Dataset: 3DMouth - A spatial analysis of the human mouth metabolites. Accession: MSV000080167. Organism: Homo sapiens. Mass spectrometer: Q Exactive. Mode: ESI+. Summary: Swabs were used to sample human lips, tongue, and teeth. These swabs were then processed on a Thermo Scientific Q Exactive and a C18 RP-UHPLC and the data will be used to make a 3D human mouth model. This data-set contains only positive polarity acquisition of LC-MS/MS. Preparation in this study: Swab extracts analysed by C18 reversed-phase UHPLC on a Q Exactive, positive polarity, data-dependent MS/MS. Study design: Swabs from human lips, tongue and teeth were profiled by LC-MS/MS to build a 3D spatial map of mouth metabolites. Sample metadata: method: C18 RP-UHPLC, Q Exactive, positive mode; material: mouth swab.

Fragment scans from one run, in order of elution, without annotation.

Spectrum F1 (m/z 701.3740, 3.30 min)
701.372;1000
700.407;5

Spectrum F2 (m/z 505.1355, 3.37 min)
505.138;1000
378.092;229
377.089;965
376.082;84
355.083;92
333.062;45
315.052;153
307.043;43
306.039;127
291.037;41
290.038;161
289.036;758
288.029;586
272.029;81
271.026;540
268.055;42
267.052;319
245.047;172
245.010;87
227.036;46
179.000;544
173.997;46
167.118;60
160.989;52
149.071;46
123.092;153
116.963;46
103.076;51

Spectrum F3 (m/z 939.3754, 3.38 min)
491.177;26
490.167;240
489.164;1000
489.096;45
362.128;28
361.117;222
317.095;25
291.080;35
274.071;14
273.064;131
255.058;11
252.088;31
251.080;375
163.028;43

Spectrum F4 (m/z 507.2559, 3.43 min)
507.257;1000
506.256;22

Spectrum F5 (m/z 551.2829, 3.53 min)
551.283;1000
550.281;26

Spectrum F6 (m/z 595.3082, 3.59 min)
595.309;1000
123.094;6

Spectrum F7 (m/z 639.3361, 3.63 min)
639.335;1000
331.126;12

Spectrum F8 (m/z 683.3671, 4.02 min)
683.361;1000
376.082;5
155.072;7

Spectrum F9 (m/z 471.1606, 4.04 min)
471.163;1000
453.197;12
300.149;16
273.065;18
268.089;8
261.134;14
246.074;9
245.071;8
244.067;14
236.081;18
220.082;9
219.076;46
217.107;24
194.084;16
173.081;39
156.076;12
155.070;125
147.104;18
133.088;26
129.055;11
128.072;7
111.044;26
110.062;10
103.076;63
101.061;8
89.060;57
87.045;9
83.051;12

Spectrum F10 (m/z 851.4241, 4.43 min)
851.424;1000
155.070;7

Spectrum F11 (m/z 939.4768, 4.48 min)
939.477;1000
808.286;5
173.083;14
155.070;29

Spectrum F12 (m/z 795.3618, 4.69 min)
650.312;21
649.307;51
605.280;32
434.210;44
433.207;198
390.184;27
389.180;145
345.154;31
303.133;27
261.133;47
259.108;93
231.113;22
218.110;43
217.107;401
213.102;19
199.097;36
193.097;38
174.084;45
173.081;556
156.074;72
155.070;1000
149.071;23
129.055;63
127.075;30
111.044;171
101.060;32
89.060;18
83.050;50

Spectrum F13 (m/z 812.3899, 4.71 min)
797.368;89
777.368;32
650.323;32
649.304;80
605.280;48
561.254;54
434.210;75
433.207;314
390.184;43
389.180;204
345.154;75
303.138;29
261.133;63
259.107;81
218.111;61
217.107;545
199.099;59
193.100;28
174.087;50
173.081;663
156.073;65
155.070;1000
129.055;61
127.077;27
111.044;185
101.060;43
89.061;29
83.051;58

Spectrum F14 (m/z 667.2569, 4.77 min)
667.258;1000
623.270;11
519.192;19
501.181;13
493.215;20
435.175;23
433.206;26
389.181;54
345.153;13
325.139;17
281.113;23
263.107;12
261.134;48
237.087;11
219.076;139
217.107;112
199.099;11
175.053;10
173.081;120
155.070;260
129.056;17
127.077;10
111.046;54
107.072;10
103.076;26
101.061;10
89.060;13
83.050;14

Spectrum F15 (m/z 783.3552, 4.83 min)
783.351;183
618.287;93
617.279;271
549.254;58
433.207;166
401.181;216
389.189;76
365.178;111
261.138;64
259.108;264
231.116;77
229.111;81
219.080;112
217.107;482
193.097;102
185.081;163
173.081;465
156.076;62
155.070;1000
149.071;146
129.055;149
128.072;50
111.044;362
103.077;59
101.061;58
99.046;70
89.061;50
83.050;73

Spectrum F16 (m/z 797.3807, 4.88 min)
797.370;156
649.306;84
519.231;50
475.206;85
433.207;95
389.181;50
365.171;91
361.117;50
347.159;41
303.134;165
261.134;50
260.111;90
259.108;567
241.097;66
231.113;166
217.107;246
215.118;43
213.102;95
193.097;168
175.050;82
173.081;271
156.073;79
155.070;1000
151.098;101
149.071;88
129.055;73
111.044;221
83.050;67

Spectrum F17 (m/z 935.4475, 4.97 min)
935.445;1000
503.247;5
155.072;9

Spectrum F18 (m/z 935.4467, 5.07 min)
935.445;1000
671.302;14
496.874;13
457.147;55
447.483;13
433.213;25
401.188;15
361.123;75
291.081;15
273.069;82
264.246;12
251.081;87
217.109;22
193.099;15
173.083;63
156.076;12
155.072;133
149.072;20
126.105;12
111.045;44
87.093;27
85.077;18

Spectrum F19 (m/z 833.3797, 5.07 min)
833.377;741
649.305;44
434.210;31
433.207;144
401.182;26
389.180;91
371.169;25
345.154;27
261.133;31
229.107;135
218.110;38
217.107;397
199.097;36
185.081;31
175.075;50
174.084;44
173.081;416
156.074;90
155.070;1000
149.096;25
147.080;26
147.065;54
129.055;191
127.075;33
123.081;50
111.044;428
101.060;60
83.050;102

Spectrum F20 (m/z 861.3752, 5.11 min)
861.375;139
581.271;80
433.206;139
366.174;74
365.170;334
347.160;64
321.145;58
303.134;76
281.113;68
261.133;64
260.111;49
259.108;317
241.097;95
231.112;69
220.080;59
219.076;442
217.107;355
193.097;298
175.087;88
173.081;269
156.074;94
155.070;1000
149.071;351
129.055;53
111.044;213
107.072;73
89.061;53
83.051;52

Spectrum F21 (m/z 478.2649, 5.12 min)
455.491;20
434.214;63
433.206;462
389.179;111
261.136;30
218.113;27
217.107;289
208.105;75
199.099;24
174.085;18
173.081;329
156.074;116
155.070;1000
149.072;18
137.061;25
133.087;34
129.056;79
127.077;32
123.093;22
113.061;72
111.046;177
103.077;64
101.061;73
100.053;64
99.045;20
89.061;109
87.045;21
83.051;65

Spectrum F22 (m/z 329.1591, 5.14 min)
329.159;162
294.281;15
289.036;38
285.138;33
273.069;34
271.029;11
267.056;11
266.083;35
251.081;49
223.094;17
189.050;12
181.065;28
179.003;33
167.038;11
163.029;12
159.081;11
156.076;89
155.070;1000
145.024;30
137.061;21
129.093;42
129.057;23
127.077;60
114.065;25
113.060;339
111.044;62
98.985;13
83.050;75

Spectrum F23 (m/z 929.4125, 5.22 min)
929.412;35
650.310;30
649.306;73
435.174;50
434.210;41
433.207;174
389.180;69
325.139;45
281.113;59
263.103;41
261.133;85
220.080;49
219.076;408
218.110;36
217.107;387
201.066;24
199.096;38
174.084;24
173.081;296
156.074;79
155.070;1000
129.055;50
127.075;40
111.044;173
107.071;44
101.060;21
89.060;36
83.050;63

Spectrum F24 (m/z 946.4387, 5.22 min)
930.416;64
929.411;96
651.276;25
650.309;46
649.306;113
607.250;25
435.175;60
434.210;49
433.207;212
389.180;72
325.139;55
281.113;66
263.102;47
261.133;88
220.079;59
219.076;423
218.110;44
217.107;392
199.096;37
173.081;293
156.073;92
155.070;1000
129.055;48
127.075;39
111.044;156
107.071;42
89.060;32
83.050;53

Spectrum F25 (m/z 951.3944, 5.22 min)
951.394;1000
908.422;10
907.425;13
155.070;21

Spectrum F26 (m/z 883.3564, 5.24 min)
883.357;1000
736.308;5
735.300;24
717.300;14
710.333;12
709.313;25
605.289;6
561.260;11
558.727;6
543.253;5
433.206;21
405.170;6
389.187;16
281.117;11
261.138;16
219.076;56
217.107;60
193.099;6
173.081;73
155.070;159
149.073;6
127.076;6
111.046;27
103.076;5
83.050;6

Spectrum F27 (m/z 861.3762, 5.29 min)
861.376;140
581.281;77
434.217;61
433.207;244
367.146;74
366.181;58
365.171;292
323.114;152
321.149;58
281.116;64
261.133;115
260.115;67
259.107;384
231.116;68
219.076;459
217.107;490
213.105;86
193.097;310
175.087;97
175.053;83
173.081;357
156.076;78
155.070;1000
149.071;427
129.056;78
111.044;257
107.072;80
89.061;75

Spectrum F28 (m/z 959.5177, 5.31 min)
634.315;145
633.312;387
589.284;36
433.208;64
389.180;119
345.154;47
327.206;150
271.144;144
268.263;113
261.133;63
245.142;62
227.128;64
218.110;51
217.111;363
199.096;45
174.084;76
173.081;657
156.076;93
155.070;1000
149.071;183
137.060;43
133.088;44
129.055;136
123.081;319
111.044;246
101.060;67
89.060;85
83.051;55

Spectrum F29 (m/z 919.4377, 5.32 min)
919.445;1000
583.158;8
273.069;9
268.267;34
173.083;16
167.871;7
155.072;53
147.103;7
111.046;7
103.077;11

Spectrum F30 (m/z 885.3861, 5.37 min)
885.384;46
605.280;58
435.174;55
434.210;26
433.207;123
391.147;25
389.180;122
325.139;73
281.113;62
263.102;47
261.133;95
237.087;41
220.080;51
219.076;433
218.110;42
217.107;350
199.096;35
174.084;32
173.081;332
156.073;86
155.070;1000
129.055;53
127.075;42
111.044;175
107.071;30
101.060;26
89.060;32
83.050;60
